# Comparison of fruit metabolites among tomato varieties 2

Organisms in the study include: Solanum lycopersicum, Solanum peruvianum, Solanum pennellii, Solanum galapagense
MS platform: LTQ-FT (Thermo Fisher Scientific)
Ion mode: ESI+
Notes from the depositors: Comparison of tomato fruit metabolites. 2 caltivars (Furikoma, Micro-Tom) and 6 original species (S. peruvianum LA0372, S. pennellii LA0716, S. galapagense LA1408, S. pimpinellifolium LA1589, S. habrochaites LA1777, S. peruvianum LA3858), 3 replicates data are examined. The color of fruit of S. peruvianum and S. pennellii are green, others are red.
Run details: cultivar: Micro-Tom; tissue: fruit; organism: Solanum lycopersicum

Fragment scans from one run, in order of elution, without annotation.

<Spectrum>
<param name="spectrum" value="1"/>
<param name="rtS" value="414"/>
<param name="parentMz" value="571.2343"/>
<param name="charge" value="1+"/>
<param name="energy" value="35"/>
<mzs>167.931 186.128 204.056 222.139 350.144 367.946 407.105 424.337 425.072 434.948 491.844 505.869 539.713 541.532 542.509 553.177 561.318 562.146</mzs>
<intensities>2 6 100 9 93 15 10 3 30 2 6 5 6 71 16 32 8 6</intensities>
</Spectrum>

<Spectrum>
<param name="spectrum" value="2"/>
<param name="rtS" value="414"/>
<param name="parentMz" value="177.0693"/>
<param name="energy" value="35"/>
<mzs>105.919 107.096 109.107 113.150 114.085 119.008 121.115 123.127 129.143 130.082 131.114 134.080 140.984 144.063 145.022 147.127 149.140 153.143 154.079 155.194 158.979 163.212 168.009</mzs>
<intensities>3 12 6 20 14 3 10 3 29 4 34 4 76 5 30 7 73 4 7 5 100 3 49</intensities>
</Spectrum>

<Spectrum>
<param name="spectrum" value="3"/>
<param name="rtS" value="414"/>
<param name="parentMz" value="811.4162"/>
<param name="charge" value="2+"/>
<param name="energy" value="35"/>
<mzs>308.186 666.161 666.845 671.827 679.821 680.490 722.797 723.611 728.015 736.764 737.477 788.476 789.600 793.678 802.181 994.697 995.491 1065.479 1066.427 1164.526 1165.512 1166.467 1221.585 1222.558 1223.588</mzs>
<intensities>3 10 4 2 6 51 10 4 5 100 31 20 2 9 4 2 3 5 9 8 18 7 4 6 3</intensities>
</Spectrum>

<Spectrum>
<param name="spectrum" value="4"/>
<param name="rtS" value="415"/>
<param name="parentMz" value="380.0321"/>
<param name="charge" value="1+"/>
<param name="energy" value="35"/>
<mzs>311.964</mzs>
<intensities>100</intensities>
</Spectrum>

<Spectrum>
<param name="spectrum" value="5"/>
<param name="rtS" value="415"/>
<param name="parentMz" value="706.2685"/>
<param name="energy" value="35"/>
<mzs>232.133 265.851 308.107 364.122 394.009 422.151 486.906 494.238 527.020 544.177 553.122 561.944 575.686 577.155 592.816 593.945 612.900 646.031 660.070</mzs>
<intensities>17 55 29 33 72 19 56 19 29 68 42 54 100 67 28 25 95 87 58</intensities>
</Spectrum>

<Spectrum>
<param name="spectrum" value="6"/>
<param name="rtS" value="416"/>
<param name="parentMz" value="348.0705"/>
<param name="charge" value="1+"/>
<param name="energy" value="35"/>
<mzs>119.118 136.071</mzs>
<intensities>5 100</intensities>
</Spectrum>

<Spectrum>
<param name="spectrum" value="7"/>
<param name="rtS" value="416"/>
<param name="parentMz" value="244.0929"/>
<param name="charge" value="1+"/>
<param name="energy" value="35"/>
<mzs>112.082</mzs>
<intensities>100</intensities>
</Spectrum>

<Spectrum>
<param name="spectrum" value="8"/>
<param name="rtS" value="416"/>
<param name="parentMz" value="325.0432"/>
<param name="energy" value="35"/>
<mzs>97.089 113.151 195.010 209.075 213.086 227.110 268.106 269.137 288.977 307.062</mzs>
<intensities>100 3 5 3 48 14 31 6 2 15</intensities>
</Spectrum>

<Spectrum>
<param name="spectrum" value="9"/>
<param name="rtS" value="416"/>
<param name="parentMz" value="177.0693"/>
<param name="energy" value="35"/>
<mzs>95.119 129.065 134.135 140.957 158.955</mzs>
<intensities>6 7 3 100 8</intensities>
</Spectrum>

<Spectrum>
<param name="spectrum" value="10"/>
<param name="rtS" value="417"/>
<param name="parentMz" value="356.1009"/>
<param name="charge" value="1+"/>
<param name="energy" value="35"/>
<mzs>146.037 158.141 175.996 194.067</mzs>
<intensities>11 12 7 100</intensities>
</Spectrum>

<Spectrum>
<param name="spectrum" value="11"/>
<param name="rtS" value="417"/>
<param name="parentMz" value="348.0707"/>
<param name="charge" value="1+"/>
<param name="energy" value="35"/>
<mzs>119.041 136.070</mzs>
<intensities>5 100</intensities>
</Spectrum>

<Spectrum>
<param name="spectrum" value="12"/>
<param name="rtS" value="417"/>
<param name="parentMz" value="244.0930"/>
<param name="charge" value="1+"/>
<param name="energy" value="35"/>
<mzs>112.046</mzs>
<intensities>100</intensities>
</Spectrum>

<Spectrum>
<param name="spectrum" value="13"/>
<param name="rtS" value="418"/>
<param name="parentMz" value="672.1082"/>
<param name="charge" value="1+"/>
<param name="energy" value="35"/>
<mzs>348.089 349.204 471.273 653.669</mzs>
<intensities>100 19 3 4</intensities>
</Spectrum>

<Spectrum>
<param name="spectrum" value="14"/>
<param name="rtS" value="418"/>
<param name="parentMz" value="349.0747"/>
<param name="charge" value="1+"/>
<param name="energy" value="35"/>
<mzs>119.114 120.135 136.110 137.094 175.200</mzs>
<intensities>4 5 100 98 8</intensities>
</Spectrum>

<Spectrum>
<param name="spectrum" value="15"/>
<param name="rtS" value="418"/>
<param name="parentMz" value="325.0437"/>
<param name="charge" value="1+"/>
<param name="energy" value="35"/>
<mzs>97.046 112.133 113.109 195.008 207.012 209.070 212.873 227.092 268.197 269.231 288.895 307.154</mzs>
<intensities>100 6 3 7 13 2 83 12 82 23 2 3</intensities>
</Spectrum>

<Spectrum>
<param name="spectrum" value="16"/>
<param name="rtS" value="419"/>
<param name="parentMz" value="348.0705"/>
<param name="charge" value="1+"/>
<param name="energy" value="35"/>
<mzs>119.114 136.080</mzs>
<intensities>7 100</intensities>
</Spectrum>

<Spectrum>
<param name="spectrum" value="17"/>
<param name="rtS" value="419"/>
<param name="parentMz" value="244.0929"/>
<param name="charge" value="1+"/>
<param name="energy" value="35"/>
<mzs>112.087</mzs>
<intensities>100</intensities>
</Spectrum>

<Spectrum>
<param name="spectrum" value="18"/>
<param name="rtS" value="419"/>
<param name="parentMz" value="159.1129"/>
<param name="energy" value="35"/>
<mzs>98.134 102.851 113.023 116.071 117.138 118.091 123.123 127.152 146.863</mzs>
<intensities>5 13 100 66 31 21 4 17 14</intensities>
</Spectrum>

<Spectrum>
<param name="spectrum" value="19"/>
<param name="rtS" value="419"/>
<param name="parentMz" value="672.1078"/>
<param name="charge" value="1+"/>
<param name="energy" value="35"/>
<mzs>308.184 348.042 349.152 364.049 364.975 471.279 652.848</mzs>
<intensities>3 100 13 15 3 3 3</intensities>
</Spectrum>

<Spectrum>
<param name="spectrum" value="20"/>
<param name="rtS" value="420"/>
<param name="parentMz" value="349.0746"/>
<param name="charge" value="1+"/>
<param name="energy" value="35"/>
<mzs>119.136 120.045 136.014 137.123 175.200</mzs>
<intensities>3 6 100 98 8</intensities>
</Spectrum>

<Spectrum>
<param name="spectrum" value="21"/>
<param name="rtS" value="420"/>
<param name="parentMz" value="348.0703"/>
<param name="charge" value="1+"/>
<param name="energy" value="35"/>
<mzs>119.074 136.062</mzs>
<intensities>5 100</intensities>
</Spectrum>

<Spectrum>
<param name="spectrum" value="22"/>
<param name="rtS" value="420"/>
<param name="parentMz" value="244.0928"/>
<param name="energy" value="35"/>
<mzs>112.043</mzs>
<intensities>100</intensities>
</Spectrum>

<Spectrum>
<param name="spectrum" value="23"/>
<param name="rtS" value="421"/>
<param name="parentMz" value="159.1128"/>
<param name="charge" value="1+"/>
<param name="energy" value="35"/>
<mzs>77.001 81.091 95.073 99.117 102.127 112.109 113.117 115.078 117.034 129.092 131.049 141.000 142.142 149.056</mzs>
<intensities>3 8 5 39 11 7 22 18 19 2 57 100 10 4</intensities>
</Spectrum>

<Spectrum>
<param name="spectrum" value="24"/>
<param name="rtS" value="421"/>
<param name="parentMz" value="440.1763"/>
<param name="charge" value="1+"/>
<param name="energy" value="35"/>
<mzs>136.139 157.147 163.029 175.002 196.971 244.196 250.937 269.102 274.345 278.017 286.907 304.855 306.081 311.070 322.227 322.896 338.953 386.214 403.280 404.270 422.007</mzs>
<intensities>3 7 3 3 2 6 3 7 2 3 31 28 5 13 4 6 3 4 2 4 100</intensities>
</Spectrum>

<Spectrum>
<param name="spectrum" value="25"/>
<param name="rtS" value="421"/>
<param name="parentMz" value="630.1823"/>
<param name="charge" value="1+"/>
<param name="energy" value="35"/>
<mzs>242.037 243.125 245.225 246.310 275.091 298.309 306.255 308.090 314.018 321.195 324.109 363.812 366.996 370.812 382.310 385.403 386.299 419.279 430.234 437.405 466.395 484.327 485.034 497.067 498.115 499.189 507.543 538.823 539.729 576.454 583.321 586.244 594.083 612.113 613.206 614.196</mzs>
<intensities>17 18 48 24 14 36 59 73 14 24 55 84 24 21 19 54 45 24 36 22 16 27 22 30 70 16 16 39 18 15 14 14 100 81 23 26</intensities>
</Spectrum>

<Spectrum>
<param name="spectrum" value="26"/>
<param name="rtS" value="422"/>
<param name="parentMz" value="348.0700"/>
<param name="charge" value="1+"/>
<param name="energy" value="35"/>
<mzs>119.039 136.086</mzs>
<intensities>4 100</intensities>
</Spectrum>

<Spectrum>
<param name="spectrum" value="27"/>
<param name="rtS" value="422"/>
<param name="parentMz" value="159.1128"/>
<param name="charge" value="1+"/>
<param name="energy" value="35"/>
<mzs>99.115 104.105 107.986 113.137 113.881 115.098 117.065 118.108 123.146 126.944 131.070 135.858 140.992 150.152</mzs>
<intensities>23 4 6 12 2 23 20 7 5 7 38 4 100 4</intensities>
</Spectrum>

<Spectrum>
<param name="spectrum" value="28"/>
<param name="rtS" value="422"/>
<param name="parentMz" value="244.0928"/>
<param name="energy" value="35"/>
<mzs>112.090</mzs>
<intensities>100</intensities>
</Spectrum>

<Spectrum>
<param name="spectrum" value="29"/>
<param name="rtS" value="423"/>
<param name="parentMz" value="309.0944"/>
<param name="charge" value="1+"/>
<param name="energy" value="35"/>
<mzs>144.115 145.124 162.070 163.107 179.032 180.076 233.061 234.114 246.131 291.157 292.087</mzs>
<intensities>3 2 23 24 79 100 8 23 3 9 3</intensities>
</Spectrum>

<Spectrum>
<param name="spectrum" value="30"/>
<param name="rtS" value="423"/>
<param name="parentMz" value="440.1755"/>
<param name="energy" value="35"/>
<mzs>157.179 163.199 174.954 223.232 226.143 244.132 251.135 268.890 276.067 278.013 283.060 286.982 289.226 292.173 293.257 304.704 305.337 311.109 320.062 323.063 334.231 335.654 337.294 373.222 393.939 404.144 422.059</mzs>
<intensities>6 3 4 4 6 27 3 4 4 2 5 33 2 3 2 16 5 5 5 5 2 3 3 4 5 11 100</intensities>
</Spectrum>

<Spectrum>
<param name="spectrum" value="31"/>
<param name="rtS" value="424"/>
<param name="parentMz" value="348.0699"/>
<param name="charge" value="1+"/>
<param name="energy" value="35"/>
<mzs>119.142 136.081</mzs>
<intensities>4 100</intensities>
</Spectrum>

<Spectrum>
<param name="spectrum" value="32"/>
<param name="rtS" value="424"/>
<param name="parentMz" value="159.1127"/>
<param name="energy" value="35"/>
<mzs>69.963 80.951 85.046 99.122 107.030 116.091 117.134 118.109 127.057 130.055 131.127 141.134 144.128 147.142</mzs>
<intensities>2 3 7 18 5 10 24 8 3 3 47 100 2 2</intensities>
</Spectrum>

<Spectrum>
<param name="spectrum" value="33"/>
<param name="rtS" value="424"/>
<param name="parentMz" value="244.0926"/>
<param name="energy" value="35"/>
<mzs>112.084</mzs>
<intensities>100</intensities>
</Spectrum>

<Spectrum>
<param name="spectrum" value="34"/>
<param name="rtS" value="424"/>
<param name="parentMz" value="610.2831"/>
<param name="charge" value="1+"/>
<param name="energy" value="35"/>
<mzs>195.133 196.212 224.062 225.243 236.153 237.121 337.208 338.153 365.253 366.339 368.320 369.246 397.213 398.302 414.334 435.155 436.329 437.189 448.186 449.170 577.673 578.287 592.276 593.204</mzs>
<intensities>13 5 2 2 7 4 5 2 5 16 5 10 47 100 2 2 9 13 47 97 4 37 3 6</intensities>
</Spectrum>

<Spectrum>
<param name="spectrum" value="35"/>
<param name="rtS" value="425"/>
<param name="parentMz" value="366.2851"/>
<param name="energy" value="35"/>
<mzs>152.081 173.109 219.179 237.172 249.054 348.126</mzs>
<intensities>3 5 3 3 100 3</intensities>
</Spectrum>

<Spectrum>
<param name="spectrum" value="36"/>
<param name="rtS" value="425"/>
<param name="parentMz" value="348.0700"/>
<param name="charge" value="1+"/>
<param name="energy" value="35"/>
<mzs>119.095 136.092</mzs>
<intensities>4 100</intensities>
</Spectrum>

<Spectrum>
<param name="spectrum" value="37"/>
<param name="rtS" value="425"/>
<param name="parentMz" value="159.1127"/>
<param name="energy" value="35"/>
<mzs>61.013 72.065 77.026 88.109 97.037 99.083 100.058 101.006 103.109 105.094 107.990 114.118 117.128 118.068 123.124 129.033 131.049 132.049 135.870 141.034 142.150</mzs>
<intensities>3 6 3 3 2 10 2 3 10 3 4 9 30 9 2 7 30 3 4 100 2</intensities>
</Spectrum>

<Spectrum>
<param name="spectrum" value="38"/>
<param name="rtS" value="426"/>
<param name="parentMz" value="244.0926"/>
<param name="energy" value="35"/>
<mzs>112.071</mzs>
<intensities>100</intensities>
</Spectrum>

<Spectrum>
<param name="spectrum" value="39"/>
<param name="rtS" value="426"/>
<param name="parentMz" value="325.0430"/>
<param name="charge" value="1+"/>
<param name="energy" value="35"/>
<mzs>97.059 194.776 207.142 212.271 212.940 227.126 268.175 269.207 288.839 307.122</mzs>
<intensities>45 5 20 6 28 7 100 18 3 3</intensities>
</Spectrum>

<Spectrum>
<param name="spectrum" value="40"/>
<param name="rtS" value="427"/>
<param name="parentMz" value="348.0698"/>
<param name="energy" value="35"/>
<mzs>119.128 136.020</mzs>
<intensities>5 100</intensities>
</Spectrum>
